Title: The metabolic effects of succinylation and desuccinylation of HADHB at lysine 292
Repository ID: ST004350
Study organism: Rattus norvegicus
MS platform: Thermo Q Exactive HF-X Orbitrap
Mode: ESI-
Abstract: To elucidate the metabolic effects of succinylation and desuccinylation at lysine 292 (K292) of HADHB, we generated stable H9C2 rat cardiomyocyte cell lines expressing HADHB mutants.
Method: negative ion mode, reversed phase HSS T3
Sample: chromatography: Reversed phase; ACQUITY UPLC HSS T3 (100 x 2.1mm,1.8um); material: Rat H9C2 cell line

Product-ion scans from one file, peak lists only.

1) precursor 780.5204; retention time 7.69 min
strong (>30%): 78.9578 339.1987 96.9589 255.2322
medium (5-30%): 152.9946 311.1673 301.0275 281.2464 325.1823 283.2622 340.1996 96.9681 59.0127 196.0384 293.1779 80.9640 140.0106 303.2318 116.9283 241.2166 440.1702 300.9939 182.2332

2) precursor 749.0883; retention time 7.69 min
strong (>30%): 78.9577
medium (5-30%): 61.9871 281.2467 226.9964 282.2515 152.9947 255.2331 223.0292 311.1671 96.9685 91.0209 256.2332 241.2166
weak (<5%): 96.9589 79.9560 339.1981 301.0275 283.2622 297.0472 325.1823 149.0090 224.0305 99.9237 255.2584 80.9640 171.1004 168.0426 171.0068

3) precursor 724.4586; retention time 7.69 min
strong (>30%): 255.2316 99.9246
medium (5-30%): 116.9268 157.9657 115.9192 78.9575 256.2365 358.1803 339.1967 325.1812 152.9939 651.4263 355.1583
weak (<5%): 311.1673 100.9328 71.0125 301.0275 283.2622 384.1942 396.1985 371.1562 100.9252 155.9499 168.0426 412.1939 79.9560 156.9604 339.1578

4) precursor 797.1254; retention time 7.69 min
strong (>30%): 281.2463 223.0258 78.9578 282.2527 305.2483 91.0210 165.0388 303.2338
medium (5-30%): 152.9946 149.0097 225.0056 311.1673 279.2319 299.0247 304.2377 301.0051 282.9963 339.1981 96.9589 297.0472 283.2622 59.0127 140.0106 357.0121 80.9640 325.1823 301.0443 307.2623

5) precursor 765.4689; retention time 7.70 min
strong (>30%): 78.9578
medium (5-30%): 99.9251 253.2166 96.9590 226.9977 283.2633 325.1849 255.2328 152.9946 116.9270 223.0259 59.0127 311.1673 303.2318 61.9871 96.9681 227.1991 140.0106 281.2464 79.9560 339.1981 301.2126 241.2166
weak (<5%): 345.2397 301.0051 196.0384 80.9640 241.0116

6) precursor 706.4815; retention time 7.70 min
strong (>30%): 78.9578 152.9949 223.0259
medium (5-30%): 59.0127 339.1981 96.9589 301.0051 283.2622 301.2182 325.1823 281.2464 79.9560 255.2322 225.0056 80.9640 140.0106 282.2516 282.9912 422.2661 311.1673 96.9681 430.1338 256.2332 68.0049

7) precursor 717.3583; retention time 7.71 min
strong (>30%): 78.9577 281.2462 152.9941 96.9590 311.1670
medium (5-30%): 255.2322 253.2174 325.1823 301.0051 79.9560 83.0494 279.2319 137.0595 93.0328 282.2516 226.9933 80.9640 183.0121 223.0259 59.0127 312.1714 165.0956 283.2674 617.9315 209.1167 428.0726
weak (<5%): 196.0384

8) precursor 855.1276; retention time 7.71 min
strong (>30%): 78.9578 152.9946 325.1823
medium (5-30%): 255.2322 339.1981 223.0259 311.1673 301.0331 281.2464 96.9589 253.2174 241.0116 279.2319 193.0814 240.0824 239.0872 90.9305 445.1391

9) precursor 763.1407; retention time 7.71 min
strong (>30%): 78.9576 281.2458 61.9871
medium (5-30%): 325.1814 255.2320 301.2182 253.2174 226.9970 140.0106 301.0107 311.1673 152.9946 96.9589 279.2319 59.0127 303.2318 223.0295 339.1981 282.2516 79.9560 96.9681 196.0384 257.2267 91.0209
weak (<5%): 149.0070 80.9640 280.2364 436.2899

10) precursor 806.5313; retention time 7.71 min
strong (>30%): 78.9577
medium (5-30%): 255.2325 152.9948 325.1804 283.2639 339.1981 226.9970 281.2464 223.0259 311.1673 61.9871 96.9589 116.9270 300.9995 96.9681 301.0331
weak (<5%): 253.2174 241.2407 267.2307 354.3262 326.1918 73.0682 169.0905

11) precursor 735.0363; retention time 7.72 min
strong (>30%): 78.9579
medium (5-30%): 168.0429 61.9871 508.2768 152.9952 96.9681 226.9971 685.5329
weak (<5%): 232.1346 301.0107 223.0259 255.2322 281.2464 325.1823 96.9589 509.2845 318.1411 79.9560 286.9626 311.1673 339.1981 59.0127 228.9741 80.9632 227.1991 116.9270 253.2174 140.0088

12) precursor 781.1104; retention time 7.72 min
strong (>30%): 78.9577 339.1981 96.9589 59.0127 325.1823 283.2622
medium (5-30%): 300.9995 311.1673 152.9946 79.9560 140.0106 340.1996 80.9640 255.2322 293.1833 658.7668 344.9781 281.2514 493.5102

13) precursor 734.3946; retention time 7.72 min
strong (>30%): 78.9576
medium (5-30%): 168.0421 61.9871 508.2852 226.9961 96.9677 96.9592 232.1326 152.9946
weak (<5%): 281.2464 255.2322 223.0295 685.5303 253.2174 301.0051 227.1991 228.9741 59.0127 286.9626 509.2845 301.2182 660.5128 325.1823 718.3822 318.1411 282.9963 79.9560 116.9270

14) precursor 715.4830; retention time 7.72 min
strong (>30%): 311.1669 78.9578 96.9592 281.2474 279.2319 152.9946
medium (5-30%): 301.0051 715.4766 253.2174 79.9560 255.2322 196.8927 283.2622 391.2339 116.9270 80.9640 579.5037 50.9350 177.1221 109.0646 140.0106 59.0127

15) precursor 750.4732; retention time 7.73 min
strong (>30%): 78.9577
medium (5-30%): 281.2460 99.9249 61.9871 255.2323 96.9682 311.1673 157.9659 226.9970 301.0219 116.9270 152.9946 223.0295 283.2622 96.9589 115.9196 228.9741
weak (<5%): 677.4517 384.2023 282.2516 339.1981 325.1823 79.9560 91.0209 171.1028 100.9328 149.0090 83.0494

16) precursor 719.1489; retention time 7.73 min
strong (>30%): 78.9577
medium (5-30%): 152.9944 281.2466 255.2322 311.1673 253.2174 96.9589 325.1823 301.0219 301.2182 59.0127 140.0106 282.2516 137.0595 61.9871 165.0387 80.9640 283.2622 196.0354 484.4106
weak (<5%): 472.7342 86.8673 96.9681 339.1981

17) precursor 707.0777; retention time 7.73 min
strong (>30%): 78.9578 223.0288 59.0127 339.1981 152.9946 91.0209 301.2182 96.9589 281.2464 325.1823 283.2622 301.0275
medium (5-30%): 80.9640 79.9560 255.2322 196.0354 282.9912 225.0092 113.9553 311.1673 358.9974 321.8465 286.9000 270.7686 61.9871

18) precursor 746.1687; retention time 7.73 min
strong (>30%): 61.9872 279.2323 78.9578 255.2323 281.2467
medium (5-30%): 152.9947 253.2176 280.2369 311.1677 301.0163 223.0259 339.1981 226.9970 149.0090 59.0127 165.0410
weak (<5%): 91.0209 96.9589 80.9640 256.2375 282.2516 325.1823 171.0068 183.0121 140.0124 499.9276 520.0381 100.8980

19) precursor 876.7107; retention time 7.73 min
strong (>30%): 339.1981
medium (5-30%): 311.1676 325.1822 78.9579 340.1995 152.9946 96.9589 183.0121 312.1714 116.9270
weak (<5%): 300.9995 313.1685 281.2514 301.0387 326.1855 61.9876 190.1205

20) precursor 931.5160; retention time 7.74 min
strong (>30%): 78.9576 152.9946 241.0116 301.0219 283.2622 325.1823
medium (5-30%): 281.2464 96.9589 311.1673 339.1981 116.9283 387.2357 599.3326 789.2020 95.9642 79.8885 76.9649 105.1099

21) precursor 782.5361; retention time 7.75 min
strong (>30%): 78.9577 255.2326 283.2623 152.9946 301.0219 59.0127
medium (5-30%): 311.1673 325.1823 339.1981 96.9589 80.9640 721.2225 350.0900 223.0259 303.2318 79.9560 140.0106 112.0405 228.0507

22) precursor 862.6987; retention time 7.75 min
strong (>30%): 325.1825 339.1982 78.9578
medium (5-30%): 311.1676 283.2616 326.1850 281.2464 152.9946 183.0121 301.0275 241.0116 96.9589 279.2319 340.2063 280.2364 61.9871
weak (<5%): 284.2680 99.9248 477.5260 96.9681 253.2174 89.0230 759.2145 647.0189 288.6872 263.9917 213.0308

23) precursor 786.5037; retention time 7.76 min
strong (>30%): 78.9576 279.2308 281.2463 152.9946
medium (5-30%): 301.0219 96.9589 61.9871 59.0127 140.0106 295.2309 96.9691 251.2008 132.0588 79.9568 63.9561 196.0384 253.2174 255.2322 124.1248 105.9700 524.2651

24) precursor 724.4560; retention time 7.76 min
strong (>30%): 255.2314 99.9247 78.9576 339.1978
medium (5-30%): 157.9671 116.9270 301.0219 325.1823 152.9946 283.2674 115.9196 79.9560 256.2376 168.0426 100.9252 241.0116 96.9589 109.0646 61.9871 358.1809 80.9640 59.0127 96.9691 363.8509 166.8123 63.8991

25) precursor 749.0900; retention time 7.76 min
strong (>30%): 78.9576
medium (5-30%): 61.9870 226.9962 281.2466 223.0290 282.2516 152.9948 255.2317 96.9681 96.9589 311.1673 301.0219 256.2332 59.0127 171.1028
weak (<5%): 91.0209 99.9248 149.0090 241.2166 325.1823 83.0494 227.9990 116.9270 79.9560 97.9296 224.0269 168.0426 74.9894

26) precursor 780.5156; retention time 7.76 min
strong (>30%): 78.9576 325.1823 301.0275
medium (5-30%): 59.0127 255.2322 283.2622 339.1981 152.9946 311.1673 61.9871 96.9589 140.0106 281.2514 607.7366 340.2063 747.6043 312.1655 116.9283 79.9568 284.2680 124.8839

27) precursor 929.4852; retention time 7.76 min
strong (>30%): 78.9578 152.9946
medium (5-30%): 301.0331 365.3379 241.0116 283.2622 311.1673 281.2464 168.0426 325.1823 96.9589 757.9585 253.2174 339.1981 300.9995 116.9270

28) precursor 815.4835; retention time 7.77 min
strong (>30%): 78.9578 277.2195 279.2317 303.2330 152.9946 59.0127 301.0219 311.1673 281.2464 255.2322 96.9589 325.1823
medium (5-30%): 339.1981 80.9640 301.2182 83.0486 114.9331 61.9871 283.2674 116.9270 509.5931 219.8669 270.2099 79.9560 304.8082

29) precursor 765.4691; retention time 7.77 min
strong (>30%): 78.9577
medium (5-30%): 99.9247 226.9964 253.2168 283.2636 223.0253 96.9680 61.9871 140.0105 152.9946 325.1823 116.9270 59.0127 96.9589 255.2322 196.0354 303.2318 281.2464
weak (<5%): 301.2182 241.0116 157.9659 79.9560 319.2282 311.1673 227.1991 80.9640 301.0387 149.0070

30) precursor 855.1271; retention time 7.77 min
strong (>30%): 78.9576 339.1981 152.9946 301.0163 255.2322
medium (5-30%): 223.0295 325.1823 96.9589 303.2318 311.1673 281.2514 61.9871 279.2319 283.2674 80.9640 830.0667 676.1286

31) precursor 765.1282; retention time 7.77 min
strong (>30%): 78.9579
medium (5-30%): 226.9977 61.9873 283.2637 253.2175 152.9948 96.9593 223.0286 96.9681 325.1823 59.0127 99.9248 140.0106 303.2318 255.2322 241.2166 116.9270
weak (<5%): 281.2464 436.2801 115.0390 228.9741 339.1981 91.0209 157.9659 301.0107 311.1673 79.9560 345.2397

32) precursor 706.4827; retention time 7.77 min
strong (>30%): 78.9577 223.0289 301.2182 96.9589
medium (5-30%): 301.0219 59.0127 152.9966 91.0209 79.9560 283.2622 339.1981 282.9963 375.0244 255.2322 325.1885 140.0106 225.0056 225.1506 281.2464 61.9871 341.1378 353.6684 100.9317

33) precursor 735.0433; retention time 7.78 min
strong (>30%): 78.9578
medium (5-30%): 168.0427 61.9872 96.9683 226.9947
weak (<5%): 152.9946 685.5303 223.0259 96.9589 300.9995 508.2743 227.2028 255.2322 228.9741 281.2464 311.1673 253.2174 91.0209 232.1346 339.1981 360.9771 79.9560 59.0127 275.8221 140.0106 152.1892 85.9430 55.9564

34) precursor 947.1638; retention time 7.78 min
strong (>30%): 78.9577 96.9589 311.1673 223.0259 152.9946 293.1779 300.9995 339.1981 283.2622 116.9270 294.1827 241.0076 325.1823
medium (5-30%): 79.9560 282.9963 317.1444 667.9743 351.7838 292.8280

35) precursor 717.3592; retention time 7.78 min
strong (>30%): 78.9578 281.2466 152.9945 96.9592
medium (5-30%): 311.1673 255.2322 61.9871 253.2174 301.0051 301.0443 279.2319 282.2516 137.0595 79.9560 83.0494 59.0127 80.9640 226.9970 96.9691 280.2314 81.0329 522.1452 383.9518 352.0248 207.1280 325.1823 97.9962

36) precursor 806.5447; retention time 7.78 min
strong (>30%): 78.9577
medium (5-30%): 255.2323 283.2642 61.9871 152.9946 325.1823 226.9970 311.1673 223.0295 96.9589 301.0051 116.9270 281.2464 253.2174 140.0106 339.1981 59.0127
weak (<5%): 250.0593 279.2319 137.0595 777.2718 156.0231 106.0403 83.9694

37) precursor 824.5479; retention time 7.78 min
strong (>30%): 61.9871 78.9577
medium (5-30%): 281.2464 226.9970 283.2622 301.0107 96.9681 152.9946 301.2182 331.2656 223.0259 282.2516 311.1673
weak (<5%): 91.0209 285.3361 325.1823 170.9876 80.9632 111.9667 96.9589 259.7295 66.8864

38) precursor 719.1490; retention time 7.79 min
strong (>30%): 78.9577
medium (5-30%): 152.9946 96.9589 301.2182 281.2464 301.0107 255.2322 59.0127 325.1823 311.1673 61.9876 253.2174 283.2674 140.0106 196.0384 282.2516 606.5322 79.9560 101.8678 116.9270 279.2319 243.2035
weak (<5%): 96.9681 55.0342 58.9238 80.9648

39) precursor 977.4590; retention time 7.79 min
strong (>30%): 325.1822
medium (5-30%): 326.1857 183.0116 78.9578
weak (<5%): 301.0275 339.1981 96.9589 197.0262 311.1673 79.9568 283.2622 400.7928 705.6757 136.0199

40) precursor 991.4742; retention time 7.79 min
strong (>30%): 339.1986
medium (5-30%): 183.0122 340.2004 78.9578
weak (<5%): 301.0107 311.1673 339.3255 96.9589 325.1823 339.2383 283.2622 224.0377 565.4474 116.9270 206.9841

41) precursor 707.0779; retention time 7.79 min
strong (>30%): 78.9578 223.0272 91.0210 59.0127 283.2622 301.0275 96.9589 152.9946
medium (5-30%): 301.2182 255.2322 357.0121 325.1823 281.2464 80.9640 375.0244 225.0056 99.9248 282.9963 339.1981 311.1673 490.8843 90.0884 257.2268 149.0071 475.5605 358.9901

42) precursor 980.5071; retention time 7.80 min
strong (>30%): 78.9577 168.0423
medium (5-30%): 325.1820 685.5274 279.2319 326.1855 301.0275 327.1870 339.1981 311.1673 79.9560 183.0121 152.9946 328.1868 686.5140 116.9283 300.9939 259.0254 211.9733 403.2417 96.9579 83.9793 91.9670 79.8732 81.9306

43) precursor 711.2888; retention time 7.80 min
strong (>30%): 59.0127 443.1683
medium (5-30%): 78.9577 311.1659 444.1733 152.9943 168.0426 325.1823
weak (<5%): 301.0163 227.2028 339.1981 401.1548 96.9589 61.9871 303.2318 279.2319 171.1004 79.9560 223.0295 80.9640 194.9877 711.2833 283.2622 91.0209 77.0905 255.2322 443.1094

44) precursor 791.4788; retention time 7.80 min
strong (>30%): 253.2174 78.9577 279.2326 116.9273 152.9944
medium (5-30%): 96.9589 255.2322 301.0275 311.1673 283.2674 281.2464 325.1823 254.2196 223.0259 61.9871 267.2354 327.2315 59.0127 277.2191 99.9248 79.9560 301.2182 83.0486 392.3161
weak (<5%): 128.1451 80.9640

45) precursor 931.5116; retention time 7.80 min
strong (>30%): 279.2318 78.9575
medium (5-30%): 283.2622 152.9946 301.0107 280.2364 241.0116 663.3833 325.1823 281.2514 96.9589 96.9681 255.2322
weak (<5%): 329.3643 312.1714 318.1350 172.9168 245.8967

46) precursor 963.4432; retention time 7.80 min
strong (>30%): 311.1678 311.2974
medium (5-30%): 183.0127 312.1724 78.9579
weak (<5%): 695.4443 325.1823 312.2958 365.2779 301.0331 79.9560 96.9589 283.2622 152.9946 311.2616 646.1012 96.9681 321.2894 241.0116 401.1462 159.9539 263.1786 295.1329 381.2444 84.9006 311.2026

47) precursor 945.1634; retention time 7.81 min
strong (>30%): 78.9577 301.0051 325.1823 293.1779 283.2622 223.0259 339.1981 152.9946 96.9589 225.0056 311.1673
medium (5-30%): 744.7161 241.0116 713.8563 85.9653 398.1870 393.7631 197.1183

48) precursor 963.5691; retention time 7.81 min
strong (>30%): 311.1676 311.2974
medium (5-30%): 312.1729 183.0119 78.9577 301.0219
weak (<5%): 695.4443 312.2958 321.2894 365.2779 241.0116 311.2557 339.1981 325.1823 283.2622 347.2246 801.6038 545.3852 237.8655 417.6559 95.1310 80.9632

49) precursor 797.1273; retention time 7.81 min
strong (>30%): 281.2465 78.9578 223.0268 91.0210 305.2478 152.9946 282.2516
medium (5-30%): 225.0056 165.0387 149.0090 303.2318 304.2377 115.9196 96.9589 282.9963 279.2319 311.1673 61.9871 299.0247 283.2622 301.0331 59.0127 300.9995 339.1981 116.9270 140.0106 306.2529 181.0845

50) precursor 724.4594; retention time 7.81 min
strong (>30%): 255.2328 99.9249 78.9578
medium (5-30%): 157.9661 325.1820 116.9272 152.9946 339.1981 301.0163 256.2376 358.1809 115.9196 168.0426 283.2622 100.9252 79.9560 96.9589 100.9317 303.2318 61.9871 371.1562 355.1583 651.4230 59.0127 155.9499 241.0116
weak (<5%): 109.0646

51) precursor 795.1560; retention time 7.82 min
strong (>30%): 281.2458 78.9576 303.2307 279.2309
medium (5-30%): 96.9589 152.9946 255.2322 61.9876 301.0387 280.2364 116.9270 325.1823 305.2485 311.1673 259.2448 339.1981 91.0209 256.2376 283.2622 59.0127 223.0295 282.9963 130.1731 105.9982 96.9681 214.9969
weak (<5%): 70.0586 76.0611
